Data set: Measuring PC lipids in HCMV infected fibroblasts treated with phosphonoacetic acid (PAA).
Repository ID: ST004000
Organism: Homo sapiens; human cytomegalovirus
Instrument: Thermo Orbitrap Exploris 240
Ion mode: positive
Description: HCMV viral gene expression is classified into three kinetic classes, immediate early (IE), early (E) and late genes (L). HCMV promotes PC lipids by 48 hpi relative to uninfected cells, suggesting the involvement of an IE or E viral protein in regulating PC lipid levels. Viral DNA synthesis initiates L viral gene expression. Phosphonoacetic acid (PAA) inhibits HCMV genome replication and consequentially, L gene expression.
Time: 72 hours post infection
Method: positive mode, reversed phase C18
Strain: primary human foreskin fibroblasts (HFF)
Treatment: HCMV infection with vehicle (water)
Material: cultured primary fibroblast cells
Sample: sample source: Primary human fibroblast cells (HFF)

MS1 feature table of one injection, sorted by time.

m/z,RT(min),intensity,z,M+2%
674.5049,2.40,2.5e5,1,-
600.2351,2.40,8.1e4,1,-
516.1413,2.42,8.0e4,-,-
324.1936,2.44,6.7e4,-,-
616.1764,2.45,7.0e4,-,-
467.0886,2.45,6.7e4,1,-
636.1653,2.47,1.0e5,-,-
403.1271,2.47,8.1e4,-,-
274.0943,2.52,2.0e5,-,-
732.5467,2.58,1.6e5,-,-
733.5501,2.69,7.4e4,-,-
389.1115,2.79,1.9e5,-,-
790.5886,2.86,6.8e4,-,-
438.1640,2.87,7.6e4,-,-
345.1849,3.05,9.0e4,1,-
313.1434,3.11,2.0e5,1,-
332.3312,3.13,2.3e5,1,-
267.1719,3.13,6.3e4,-,-
708.4895,3.15,6.4e4,1,-
664.4627,3.18,7.6e4,1,-
544.1726,3.20,7.2e4,-,-
225.2092,3.20,6.3e4,-,-
620.4366,3.23,8.5e4,1,-
399.2506,3.26,1.5e5,-,-
205.0859,3.26,1.2e5,-,-
576.4101,3.26,7.8e4,1,-
282.2791,3.28,1.3e5,-,-
300.2896,3.28,7.4e4,-,-
532.3844,3.33,6.8e4,-,-
468.3083,3.41,1.2e5,1,-
513.8424,3.50,2.5e5,1,-
485.8112,3.50,1.3e5,-,-
467.8370,3.50,1.0e5,-,-
471.7958,3.50,8.6e4,-,-
453.7850,3.50,8.5e4,-,-
470.8117,3.50,6.7e4,-,-
485.8110,3.89,7.1e4,-,-
389.1115,3.96,1.3e5,-,-
494.3240,3.97,3.3e5,1,7
441.3339,3.97,1.0e5,-,-
545.3429,4.22,1.2e5,1,-
568.3396,4.22,7.9e4,-,-
526.2926,4.26,2.2e5,1,-
524.2746,4.28,1.9e5,1,-
520.3397,4.28,1.3e5,-,-
572.2042,4.28,9.0e4,1,-
546.2565,4.28,8.8e4,1,-
482.3240,4.28,6.9e4,-,-
537.3449,4.28,6.8e4,-,-
502.2927,4.31,7.7e5,1,7
544.3395,4.31,3.4e5,-,-
361.2737,4.34,7.3e4,-,-
524.2982,4.36,6.2e4,-,-
678.2128,4.38,6.4e4,-,-
467.8370,4.39,8.8e4,-,-
311.1792,4.41,1.1e5,-,-
508.3396,4.41,8.8e4,-,-
360.3625,4.41,8.4e4,-,-
513.8422,4.42,6.7e5,-,-
228.2322,4.42,2.1e5,1,-
672.5255,4.42,1.3e5,-,-
760.5839,4.46,1.3e5,-,-
416.2948,4.46,7.9e4,-,-
299.0617,4.46,7.5e4,-,-
329.1597,4.47,6.2e4,-,-
528.3083,4.49,2.9e5,1,-
317.1808,4.49,6.4e4,-,-
454.2927,4.50,2.7e5,1,-
571.3586,4.50,6.9e4,-,-
341.2089,4.50,6.7e4,-,-
325.2349,4.52,5.3e5,1,-
285.2423,4.52,1.7e5,-,-
394.3527,4.52,1.7e5,-,-
570.3552,4.52,1.1e5,-,-
399.2506,4.52,9.0e4,-,-
372.2169,4.52,8.7e4,-,-
374.2479,4.52,8.3e4,-,-
478.3292,4.52,7.0e4,-,-
864.5249,4.52,6.7e4,-,-
476.2746,4.52,6.5e4,-,-
936.5677,4.52,6.1e4,-,-
303.2529,4.54,1.4e5,-,-
512.4154,4.54,1.2e5,-,-
377.3261,4.54,1.1e5,-,-
330.3367,4.54,1.1e5,-,-
527.4340,4.54,7.4e4,-,-
333.3346,4.54,6.4e4,-,-
547.3586,4.55,1.4e5,-,-
519.3248,4.55,9.1e4,-,-
804.4895,4.55,7.9e4,-,-
609.3790,4.55,7.1e4,-,-
654.2959,4.55,7.1e4,-,-
328.3211,4.55,6.5e4,-,-
319.2266,4.55,6.4e4,-,-
221.1172,4.57,1.1e5,-,-
249.1849,4.57,7.3e4,-,-
281.0511,4.57,6.5e4,-,-
504.3084,4.60,4.9e5,-,-
546.3554,4.60,3.5e5,-,-
518.3215,4.60,2.9e5,-,-
730.5674,4.60,2.6e5,1,-
429.3185,4.60,2.0e5,-,-
849.5181,4.60,8.0e4,-,-
279.0933,4.60,7.7e4,-,-
363.2894,4.60,7.1e4,-,-
329.1595,4.60,6.8e4,-,-
310.3102,4.60,6.3e4,-,-
491.3607,4.62,1.7e5,-,-
269.0994,4.63,1.8e5,-,-
524.2723,4.63,1.4e5,-,-
617.3844,4.63,9.1e4,-,-
600.4676,4.63,9.0e4,-,-
548.2723,4.63,8.0e4,-,-
760.4633,4.63,7.6e4,-,-
358.3679,4.65,2.3e5,1,-
339.2894,4.65,1.6e5,1,-
505.3118,4.65,1.6e5,-,-
848.5151,4.65,8.3e4,-,-
297.0824,4.65,7.2e4,-,-
313.1434,4.67,2.2e5,-,-
343.2115,4.67,1.2e5,-,-
475.2970,4.67,7.1e4,-,-
583.3240,4.68,1.7e5,1,-
210.2046,4.68,7.2e4,-,-
552.3058,4.70,1.1e5,-,-
601.3346,4.70,9.8e4,-,-
289.2737,4.70,8.3e4,-,-
356.0698,4.70,7.3e4,-,-
530.3238,4.71,5.0e5,1,-
572.3709,4.71,1.2e5,-,-
623.3166,4.71,1.1e5,-,-
288.9219,4.71,6.7e4,-,-
402.3578,4.71,6.5e4,-,-
645.2985,4.71,6.5e4,-,-
275.2580,4.73,1.4e5,-,-
303.2319,4.73,9.4e4,-,-
417.1427,4.75,1.1e5,-,-
680.3122,4.75,6.6e4,-,-
203.1431,4.76,6.9e4,-,-
476.3216,4.76,6.6e4,-,-
788.6093,4.78,4.5e5,1,-
658.5098,4.78,1.0e5,-,-
526.3138,4.79,2.9e5,1,-
385.2925,4.79,2.4e5,-,-
372.2897,4.79,1.5e5,1,-
269.2475,4.81,2.0e5,1,-
350.3263,4.81,1.2e5,-,-
996.6049,4.81,8.0e4,-,-
438.2978,4.83,3.7e5,1,-
425.2144,4.83,1.6e5,-,-
600.2351,4.83,9.3e4,-,-
434.4204,4.83,8.2e4,-,-
906.2594,4.83,8.0e4,-,-
371.2558,4.83,7.7e4,-,-
333.2998,4.83,7.4e4,-,-
355.2818,4.84,7.7e5,1,-
403.2326,4.84,2.1e5,1,-
504.3529,4.84,1.7e5,-,-
548.3706,4.84,1.2e5,-,-
490.3372,4.84,1.2e5,-,-
506.3241,4.84,1.1e5,-,-
510.3552,4.86,1.5e5,1,-
462.3061,4.86,1.0e5,-,-
392.3734,4.86,8.3e4,-,-
280.2633,4.86,7.6e4,-,-
348.2896,4.86,7.3e4,-,-
419.3157,4.86,7.3e4,-,-
644.4940,4.86,6.2e4,-,-
556.4416,4.87,9.1e4,-,-
600.4671,4.87,7.7e4,-,-
372.1010,4.87,7.4e4,-,-
432.3427,4.87,6.2e4,-,-
846.6510,4.89,8.0e5,1,17
339.2505,4.89,2.1e5,-,-
237.0793,4.89,7.3e4,-,-
614.4835,4.91,1.3e5,-,-
368.3392,4.91,9.7e4,-,-
311.0980,4.92,1.3e5,-,-
299.2579,4.92,1.1e5,-,-
362.9262,4.92,1.1e5,-,-
527.4345,4.92,6.9e4,-,-
428.3370,4.92,6.8e4,-,-
289.2098,4.92,6.4e4,-,-
445.1199,4.92,6.2e4,-,-
864.5259,4.94,9.4e4,-,-
952.5784,4.94,8.8e4,-,-
820.4994,4.94,7.1e4,-,-
482.3604,4.95,6.4e5,-,-
367.3360,4.95,3.1e5,-,-
438.3788,4.95,1.5e5,-,-
255.2319,4.95,1.1e5,-,-
427.3030,4.97,4.9e5,-,-
464.3132,4.97,2.1e5,-,-
556.3970,4.97,1.1e5,-,-
300.2897,4.97,9.7e4,-,-
389.3262,4.97,7.2e4,-,-
548.3862,4.97,6.7e4,-,-
664.5253,4.97,6.5e4,-,-
385.3464,4.99,4.8e5,1,-
562.4015,4.99,2.7e5,-,-
461.3633,4.99,2.3e5,2,-
482.4049,4.99,2.2e5,-,-
575.3763,4.99,2.0e5,-,-
387.3105,4.99,1.8e5,-,-
468.3892,4.99,1.1e5,-,-
428.3732,4.99,1.1e5,-,-
306.2509,4.99,9.8e4,-,-
628.4990,4.99,9.7e4,1,-
566.8883,4.99,6.1e4,-,-
381.2976,5.00,3.6e5,1,-
411.3082,5.00,3.5e5,1,-
305.2474,5.00,2.3e5,-,-
315.1379,5.00,2.1e5,-,-
483.3636,5.00,1.9e5,-,-
688.4286,5.00,9.6e4,-,-
376.3422,5.00,7.2e4,-,-
311.2559,5.00,6.7e4,-,-
486.4714,5.00,6.4e4,-,-
480.3449,5.02,1.7e5,-,-
584.4727,5.02,1.6e5,-,-
554.3214,5.02,1.6e5,-,-
428.3063,5.02,1.4e5,-,-
274.2740,5.02,8.7e4,-,-
554.1758,5.02,7.6e4,-,-
356.3522,5.02,7.6e4,-,-
357.3839,5.02,6.7e4,-,-
446.8877,5.02,6.5e4,-,-
352.8975,5.02,6.3e4,-,-
278.2454,5.04,6.3e5,1,-
251.0467,5.04,2.0e5,-,-
530.4412,5.04,8.0e4,-,-
532.3395,5.05,5.1e5,1,-
576.4174,5.05,3.4e5,1,-
511.5194,5.05,2.4e5,1,-
570.4573,5.05,1.8e5,-,-
475.2969,5.05,9.6e4,-,-
576.3033,5.05,9.2e4,-,-
508.3759,5.07,5.8e5,1,-
574.3865,5.07,1.8e5,-,-
501.3400,5.07,1.5e5,-,-
326.3782,5.07,1.0e5,-,-
326.3053,5.08,2.8e5,-,-
526.4311,5.08,2.2e5,-,-
540.4467,5.08,1.6e5,-,-
563.4053,5.08,1.0e5,-,-
279.0934,5.08,8.6e4,-,-
534.3706,5.08,8.0e4,-,-
481.8714,5.08,7.9e4,-,-
490.3846,5.10,4.2e5,2,-
399.3084,5.10,2.7e5,-,-
327.3086,5.10,1.2e5,-,-
482.3732,5.10,1.1e5,-,-
504.3058,5.12,4.2e5,1,-
317.2410,5.12,2.3e5,-,-
492.1660,5.12,1.1e5,-,-
526.2881,5.13,3.0e5,-,-
662.2629,5.13,1.3e5,-,-
321.3152,5.13,1.1e5,-,-
560.8710,5.13,9.3e4,-,-
369.2984,5.13,8.9e4,-,-
432.4047,5.15,2.8e5,-,-
508.3397,5.15,2.2e5,-,-
404.3735,5.15,2.0e5,-,-
483.2238,5.15,1.4e5,-,-
636.5530,5.15,1.4e5,-,-
608.5220,5.15,1.3e5,-,-
527.3550,5.15,1.3e5,-,-
420.3317,5.15,8.7e4,-,-
546.3530,5.16,3.9e5,1,-
257.2475,5.16,3.6e5,-,-
390.3577,5.16,3.5e5,1,-
691.5277,5.16,1.5e5,-,-
756.6516,5.16,1.5e5,-,-
418.3891,5.16,1.4e5,-,-
397.2731,5.16,1.2e5,-,-
619.1985,5.16,1.1e5,-,-
226.1995,5.16,9.2e4,-,-
379.2627,5.18,3.6e5,-,-
239.2369,5.18,2.9e5,-,-
268.2634,5.18,2.2e5,-,-
415.2365,5.18,1.5e5,-,-
487.3605,5.18,1.5e5,-,-
728.6198,5.18,1.5e5,-,-
452.3943,5.18,1.4e5,-,-
374.3069,5.18,1.3e5,-,-
230.2114,5.18,1.2e5,-,-
506.3605,5.18,1.2e5,-,-
551.2114,5.18,1.1e5,-,-
217.1071,5.18,1.1e5,-,-
239.1489,5.18,6.6e4,-,-
489.2409,5.20,2.4e5,-,-
337.2713,5.20,1.8e5,-,-
236.1726,5.20,8.8e4,-,-
510.8917,5.21,1.2e5,-,-
433.4081,5.21,1.2e5,-,-
496.4204,5.23,1.4e5,-,-
304.2610,5.23,9.1e4,-,-
430.9135,5.24,2.0e5,-,-
624.2361,5.24,1.2e5,-,-
504.3527,5.26,6.9e4,-,-
550.3864,5.28,4.2e5,1,-
219.1743,5.28,3.3e5,-,-
325.2714,5.28,1.1e5,-,-
534.3553,5.28,9.9e4,-,-
303.2891,5.28,9.2e4,-,-
540.4149,5.28,7.7e4,-,-
283.2251,5.28,6.5e4,-,-
446.8878,5.29,9.6e4,-,-
540.5542,5.29,8.4e4,-,-
437.3458,5.29,7.2e4,-,-
279.2487,5.31,1.1e5,-,-
343.3681,5.31,1.1e5,-,-
335.2217,5.31,9.6e4,-,-
906.2596,5.31,8.4e4,-,-
492.1660,5.31,8.1e4,-,-
357.3838,5.31,7.4e4,-,-
408.3684,5.32,6.7e5,1,-
464.4308,5.32,6.7e5,1,-
429.2976,5.32,5.6e5,1,-
379.2818,5.32,2.4e5,-,-
439.3199,5.32,1.3e5,-,-
288.9217,5.32,1.1e5,-,-
510.4359,5.32,7.7e4,-,-
850.5095,5.32,7.7e4,-,-
372.1007,5.32,6.4e4,-,-
478.4462,5.34,4.9e5,1,-
282.2216,5.34,2.5e5,-,-
270.2790,5.34,1.8e5,-,-
803.6003,5.34,1.2e5,-,-
297.2788,5.34,8.5e4,-,-
458.4200,5.34,7.9e4,-,-
357.3000,5.34,6.7e4,-,-
539.5505,5.36,1.7e5,-,-
681.4944,5.36,7.8e4,2,-
700.2533,5.36,6.6e4,-,-
383.3132,5.37,3.1e5,1,-
466.3290,5.37,2.3e5,-,-
628.1946,5.39,2.9e5,1,-
659.4817,5.39,1.3e5,-,-
427.2840,5.39,7.2e4,-,-
598.4885,5.39,6.8e4,-,-
1194.9016,5.40,8.4e5,1,27
369.2975,5.40,2.4e5,-,-
423.3259,5.40,1.5e5,-,-
491.4566,5.40,1.4e5,-,-
311.1795,5.40,1.3e5,-,-
362.3268,5.40,9.5e4,-,-
297.2189,5.40,7.5e4,-,-
327.2893,5.42,3.9e5,1,-
345.3000,5.42,3.7e5,1,-
424.8967,5.42,1.5e5,-,-
383.2560,5.42,9.9e4,-,-
484.3500,5.42,8.7e4,-,-
385.4154,5.42,7.7e4,-,-
938.5623,5.42,7.3e4,-,-
289.2096,5.42,7.1e4,-,-
417.3575,5.44,3.5e5,-,-
434.3838,5.44,2.3e5,-,-
303.2253,5.44,1.7e5,-,-
490.4463,5.44,1.7e5,-,-
615.4550,5.44,1.5e5,-,-
566.8884,5.44,1.5e5,-,-
637.4682,5.44,1.1e5,2,-
274.2740,5.44,1.0e5,-,-
359.3156,5.44,8.6e4,-,-
476.4307,5.45,2.5e5,-,-
518.4777,5.45,2.1e5,-,-
510.3919,5.45,2.1e5,-,-
311.0980,5.45,1.8e5,-,-
560.8709,5.45,1.7e5,-,-
214.2165,5.45,1.6e5,-,-
226.2166,5.45,1.3e5,-,-
294.9388,5.45,1.3e5,-,-
328.3208,5.45,1.1e5,-,-
504.4624,5.45,9.6e4,-,-
1252.9441,5.47,7.6e5,1,24
534.4726,5.47,6.1e5,1,-
492.4256,5.47,6.0e5,1,-
1138.7549,5.47,4.8e5,1,51
450.3779,5.47,4.2e5,1,-
471.3079,5.47,3.8e5,-,-
506.4412,5.47,3.5e5,1,-
520.4566,5.47,2.6e5,-,-
433.3522,5.47,2.4e5,-,-
694.5019,5.47,8.4e4,-,-
505.3289,5.47,7.2e4,-,-
443.4205,5.48,2.8e5,1,-
310.3104,5.48,9.4e4,-,-
419.3156,5.48,9.4e4,-,-
283.2630,5.50,2.5e5,-,-
237.0792,5.50,2.3e5,-,-
356.9092,5.50,1.2e5,-,-
217.1071,5.50,8.3e4,-,-
485.4674,5.52,4.0e5,-,-
337.2714,5.52,3.1e5,-,-
355.2610,5.52,2.0e5,-,-
434.1697,5.52,1.8e5,-,-
593.4419,5.52,1.6e5,-,-
571.9303,5.52,1.5e5,-,-
447.3464,5.52,1.3e5,-,-
